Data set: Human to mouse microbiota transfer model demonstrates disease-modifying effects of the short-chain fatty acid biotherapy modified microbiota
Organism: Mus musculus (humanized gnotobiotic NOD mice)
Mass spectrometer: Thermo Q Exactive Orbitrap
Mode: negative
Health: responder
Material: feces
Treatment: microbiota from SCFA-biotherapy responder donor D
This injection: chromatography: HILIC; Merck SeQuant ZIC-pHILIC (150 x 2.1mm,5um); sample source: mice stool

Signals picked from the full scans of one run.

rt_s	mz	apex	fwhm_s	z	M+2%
742	176.056	4.7e5	19	-	-
743	323.099	2.2e6	91	-	-
743	215.056	2.0e6	20	-	-
743	381.028	5.8e5	23	-	-
743	400.867	4.3e5	41	-	-
743	369.178	3.5e5	14	-	-
743	143.046	3.2e5	26	-	-
743	276.081	2.8e5	15	-	-
743	122.085	1.7e6	15	-	-
743	282.060	3.2e5	26	-	-
744	204.051	8.2e5	26	-	-
744	320.099	6.2e5	38	-	-
744	227.067	3.5e5	25	-	-
744	317.099	2.6e5	52	-	-
745	200.056	1.7e6	24	-	-
745	210.077	7.1e5	23	-	-
745	387.140	3.4e5	22	-	-
746	173.082	1.5e6	17	-	-
746	216.099	9.8e5	21	-	-
746	152.986	4.5e5	13	-	-
746	220.073	3.4e5	30	-	-
746	188.093	3.2e5	42	-	-
747	206.950	2.3e6	94	-	-
747	233.103	1.4e6	47	-	-
747	187.109	1.2e6	17	-	-
747	193.023	3.9e5	25	-	-
747	114.020	3.6e5	16	-	-
747	267.051	2.7e5	19	-	-
748	283.068	6.4e5	15	-	-
748	185.012	5.8e5	14	-	-
748	172.024	5.1e5	16	-	-
748	272.922	4.6e5	67	-	-
748	240.051	3.3e5	14	-	-
748	242.052	2.9e5	21	-	-
748	281.066	2.9e5	33	-	-
748	209.091	2.8e5	13	-	-
749	150.042	1.9e6	16	-	-
749	264.060	6.4e5	18	-	-
750	202.060	4.9e5	25	-	-
750	585.121	4.8e5	17	-	-
750	137.035	4.7e5	23	-	-
750	217.035	3.8e5	21	-	-
750	192.981	3.3e5	16	-	-
750	264.097	3.3e5	20	-	-
750	259.094	3.3e5	28	-	-
750	250.081	3.1e5	22	-	-
750	565.145	2.7e5	22	-	-
751	242.114	1.6e6	19	-	-
751	294.903	1.1e6	71	-	-
751	202.035	6.6e5	15	-	-
751	227.000	3.2e5	12	-	-
752	200.068	2.1e6	20	-	-
752	180.078	1.9e6	25	1	-
752	136.088	9.8e5	23	-	-
752	268.924	3.0e5	56	-	-
752	364.116	2.6e5	21	-	-
753	191.020	2.2e6	15	-	-
753	228.099	1.6e6	19	1	-
753	278.088	1.0e6	23	-	-
753	304.049	5.9e5	17	-	-
753	306.120	5.7e5	128	-	-
753	338.111	4.4e5	21	-	-
753	341.094	4.1e5	38	-	-
753	173.045	3.0e5	25	-	-
753	140.978	2.0e6	110	-	-
753	249.005	7.0e5	17	-	-
753	174.041	5.4e5	17	-	-
754	361.126	8.9e5	41	-	-
754	261.087	5.9e5	18	-	-
754	365.135	5.4e5	25	1	-
754	180.958	4.0e5	100	-	-
754	197.056	3.9e5	16	-	-
754	275.023	3.7e5	13	-	-
754	236.077	2.9e5	25	-	-
754	501.231	2.6e5	14	-	-
755	94.980	1.8e6	9	-	-
755	321.082	1.2e6	25	-	-
755	244.022	4.3e5	20	-	-
756	229.028	5.8e5	16	-	-
756	314.071	5.3e5	15	-	-
756	315.087	5.1e5	27	-	-
756	359.193	3.7e5	38	-	-
756	124.001	3.2e5	95	-	-
757	339.073	3.0e5	31	-	-
757	210.088	2.7e5	24	-	-
758	266.078	1.0e6	28	-	-
758	212.056	8.8e5	31	-	-
758	356.121	7.1e5	25	-	-
758	257.078	6.7e5	30	-	-
758	168.078	5.9e5	13	-	-
758	359.120	3.9e5	27	-	-
758	201.051	3.6e5	17	-	-
758	159.041	3.5e5	22	-	-
758	160.040	2.9e5	16	-	-
758	515.327	2.8e5	52	-	-
759	381.139	1.1e6	23	-	-
759	175.061	1.0e6	23	-	-
759	120.070	7.5e5	15	-	-
759	243.050	5.9e5	29	-	-
759	287.034	5.6e5	19	-	-
